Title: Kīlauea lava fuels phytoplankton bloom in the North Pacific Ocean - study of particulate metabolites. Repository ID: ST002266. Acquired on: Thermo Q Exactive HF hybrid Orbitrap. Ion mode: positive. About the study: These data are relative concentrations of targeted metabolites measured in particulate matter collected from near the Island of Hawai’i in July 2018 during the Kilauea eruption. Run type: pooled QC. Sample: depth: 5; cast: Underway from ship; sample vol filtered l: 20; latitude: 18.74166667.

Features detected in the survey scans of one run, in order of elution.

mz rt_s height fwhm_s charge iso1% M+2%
222.6289 454 5.7e4 5 - - -
111.0207 454 5.5e5 2 - - -
131.0351 454 3.4e4 33 - - -
185.1149 455 3.2e4 162 - - -
102.0917 456 7.2e4 3 - - -
329.1736 456 3.3e4 2 - - -
484.2695 456 1.2e5 3 1 31 -
94.5463 456 1.1e5 5 - - -
113.5176 456 3.3e4 46 - - -
106.0292 456 6.8e4 77 - - -
122.5379 456 4.0e4 4 - - -
223.0125 457 4.3e4 27 - - -
188.5634 457 2.1e5 3 - - -
102.0411 457 9.6e4 16 - - -
198.0172 457 3.7e4 35 - - -
102.0274 458 8.4e4 27 - - -
144.9705 458 3.5e4 5 - - -
111.0205 459 5.6e5 6 - - -
214.1801 459 3.8e4 8 - - -
210.1125 459 3.2e4 20 - - -
102.0916 459 7.0e4 3 - - -
94.5463 460 1.1e5 5 - - -
222.6270 460 6.0e4 6 - - -
432.2780 460 3.7e4 2 - - -
141.9835 460 5.3e4 4 - - -
101.7689 460 3.7e4 15 - - -
102.3006 460 3.4e4 24 - - -
188.5634 460 2.0e5 5 - - -
99.0141 460 3.6e4 6 - - -
111.5221 462 5.1e4 7 - - -
94.5463 462 1.4e5 7 - - -
95.0496 463 2.4e5 5 - - -
222.6279 463 6.0e4 5 - - -
107.0495 463 3.3e4 16 - - -
111.0236 463 3.1e4 3 - - -
102.0916 463 6.1e4 2 - - -
197.0202 463 5.2e4 13 - - -
188.5634 465 2.3e5 2 - - -
156.9906 465 2.1e5 4 - - -
141.9835 465 4.9e4 13 - - -
168.0099 465 7.4e4 195 - - -
169.0170 465 4.3e4 103 - - -
199.0294 465 4.6e5 340 - - -
181.0477 465 1.4e5 76 - - -
200.9912 465 5.6e4 9 - - -
95.0496 466 2.6e5 5 - - -
209.0767 466 1.0e5 7 - - -
167.5484 466 9.5e4 7 - - -
274.0896 466 4.8e4 3 - - -
90.5074 466 3.6e4 15 - - -
111.0206 466 5.4e5 9 - - -
102.0916 466 6.8e4 2 - - -
111.5222 467 5.0e4 11 - - -
122.5378 467 3.5e4 6 - - -
139.0065 467 3.1e4 9 - - -
123.0406 467 6.6e5 11 - - -
290.2690 467 5.9e4 10 - - -
94.5461 468 1.3e5 10 - - -
102.0917 468 6.4e4 2 - - -
165.0702 469 4.6e4 231 - - -
309.1309 469 5.4e4 3 - - -
589.3025 469 5.1e4 2 - - -
357.1687 469 4.0e4 3 - - -
120.0238 469 6.3e4 12 - - -
95.0496 470 2.1e5 2 1 10 -
156.9907 470 2.0e5 4 - - -
197.0201 470 5.4e4 5 - - -
304.1755 470 3.6e4 3 - - -
122.5379 471 3.8e4 4 - - -
99.0141 471 3.5e4 3 - - -
276.0149 471 6.1e4 10 - - -
262.2377 471 9.2e4 12 - - -
102.0411 472 9.6e4 5 - - -
144.9938 472 4.6e4 20 - - -
122.5563 472 4.4e4 16 - - -
139.0288 472 4.0e4 6 - - -
209.5730 472 3.5e4 13 - - -
147.0078 473 3.2e4 47 - - -
102.0917 473 7.0e4 7 - - -
146.0386 473 1.3e5 442 - - -
156.9907 474 2.0e5 4 - - -
265.1039 474 9.3e4 3 - - -
244.2272 475 7.5e4 18 - - -
156.9906 475 2.3e5 3 - - -
95.0496 475 2.1e5 3 - - -
195.1380 475 6.9e4 4 - - -
200.9912 475 4.6e4 44 - - -
255.1591 476 5.6e5 4 1 14 -
272.1856 476 1.9e5 4 1 17 -
127.1119 476 3.7e4 4 - - -
300.2169 476 7.9e4 3 - - -
188.5634 476 2.0e5 12 - - -
353.1570 476 3.9e4 3 - - -
111.0205 477 5.1e5 3 - - -
197.0200 477 5.0e4 4 - - -
348.2016 477 4.9e4 3 - - -
139.0291 477 3.6e4 5 - - -
123.0405 477 6.4e5 11 - - -
289.2485 477 6.7e4 3 - - -
141.9835 477 4.6e4 5 - - -
